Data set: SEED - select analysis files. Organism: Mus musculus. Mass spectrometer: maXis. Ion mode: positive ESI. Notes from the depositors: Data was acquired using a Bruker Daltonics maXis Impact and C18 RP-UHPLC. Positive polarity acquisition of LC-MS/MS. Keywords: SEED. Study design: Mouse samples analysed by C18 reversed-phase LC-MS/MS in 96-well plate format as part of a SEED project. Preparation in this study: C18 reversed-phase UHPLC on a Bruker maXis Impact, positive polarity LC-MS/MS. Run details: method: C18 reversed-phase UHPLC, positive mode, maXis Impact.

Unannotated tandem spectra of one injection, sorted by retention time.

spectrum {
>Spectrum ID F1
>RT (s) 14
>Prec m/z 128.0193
#mz,height
84.960,1.00
86.993,0.13
88.953,0.08
88.991,0.10
96.992,0.07
102.970,0.06
103.996,0.12
105.005,0.20
106.006,0.06
106.999,0.07
123.013,0.06
}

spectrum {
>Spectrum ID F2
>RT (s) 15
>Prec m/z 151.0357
#mz,height
68.982,0.25
69.983,0.06
82.015,0.15
86.993,1.00
87.994,0.21
88.990,0.20
96.989,0.19
98.984,0.06
100.025,0.21
105.003,0.99
106.005,0.16
107.001,0.14
110.009,0.25
118.034,0.08
123.014,0.48
124.015,0.08
125.012,0.06
128.019,0.46
129.019,0.06
130.017,0.10
146.030,0.24
147.031,0.06
}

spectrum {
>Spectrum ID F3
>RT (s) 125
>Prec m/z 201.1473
#mz,height
70.065,0.06
86.095,0.19
106.993,0.06
116.068,0.06
125.002,0.06
130.097,0.04
138.966,0.07
140.960,0.19
150.954,0.05
156.976,0.13
158.092,0.05
158.970,0.30
166.959,0.04
168.968,0.07
170.964,0.06
174.986,0.42
175.120,0.19
175.978,0.05
176.980,1.00
178.980,0.05
184.968,0.12
194.990,0.36
}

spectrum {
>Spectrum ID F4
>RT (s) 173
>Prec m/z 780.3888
#mz,height
227.105,0.09
243.110,0.17
245.112,0.05
326.174,0.08
332.170,0.05
340.161,0.12
344.180,0.11
437.215,1.00
438.218,0.22
780.390,0.58
}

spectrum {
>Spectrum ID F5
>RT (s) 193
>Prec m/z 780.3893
#mz,height
110.073,0.05
227.103,0.07
235.122,0.05
243.107,0.13
245.116,0.07
316.183,0.05
326.173,0.06
332.170,0.06
340.163,0.14
344.181,0.08
419.200,0.05
437.215,1.00
438.216,0.25
780.389,0.60
}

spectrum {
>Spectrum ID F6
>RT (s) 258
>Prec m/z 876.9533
#mz,height
70.065,0.09
86.095,0.08
129.105,0.07
136.075,0.09
159.092,0.12
252.134,0.06
254.155,0.05
279.134,1.00
280.138,0.19
285.132,0.06
323.208,0.24
324.207,0.05
351.203,0.40
352.207,0.06
464.292,0.07
532.278,0.05
629.331,0.82
630.332,0.17
631.335,0.05
701.282,0.06
743.415,0.07
799.336,0.07
}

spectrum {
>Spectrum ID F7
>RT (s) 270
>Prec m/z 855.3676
#mz,height
70.067,0.05
86.095,0.15
120.081,0.06
129.102,0.05
136.077,0.08
142.065,0.22
156.079,0.05
159.093,1.00
160.096,0.17
187.143,0.04
203.081,0.40
204.085,0.08
323.093,0.04
587.239,0.05
588.240,0.05
617.249,0.06
}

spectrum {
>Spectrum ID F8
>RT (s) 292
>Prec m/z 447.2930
#mz,height
132.100,0.01
157.100,0.01
285.187,0.03
386.275,0.01
447.293,1.00
}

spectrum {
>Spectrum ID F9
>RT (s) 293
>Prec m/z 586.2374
#mz,height
95.087,0.06
187.110,0.20
189.163,0.06
346.189,0.10
348.210,0.14
392.189,0.08
405.205,0.07
406.210,0.18
419.224,0.08
421.224,0.10
427.186,0.06
429.234,0.11
445.206,0.09
447.201,0.07
447.244,0.17
462.201,0.12
463.209,0.13
464.218,1.00
465.223,0.67
466.230,0.11
545.205,0.08
563.224,0.16
}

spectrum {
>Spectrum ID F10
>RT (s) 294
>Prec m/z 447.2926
#mz,height
110.071,0.01
133.104,0.01
158.104,0.01
239.179,0.01
331.209,0.01
368.262,0.01
445.270,0.01
447.293,1.00
}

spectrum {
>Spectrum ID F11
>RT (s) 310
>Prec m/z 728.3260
#mz,height
135.118,0.13
136.922,0.25
154.932,0.37
172.943,0.28
177.949,0.27
190.953,0.42
191.179,0.18
195.959,0.71
213.969,0.86
231.979,0.11
375.080,0.18
481.302,0.17
507.275,0.10
525.290,0.17
561.253,0.25
579.270,0.16
605.246,1.00
606.247,0.32
607.244,0.14
623.258,0.56
624.260,0.16
664.286,0.11
}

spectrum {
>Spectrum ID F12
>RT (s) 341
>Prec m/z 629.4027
#mz,height
163.147,0.02
219.177,0.03
585.272,0.06
586.277,0.03
587.281,0.02
605.302,0.03
606.301,0.03
626.389,0.03
629.404,1.00
}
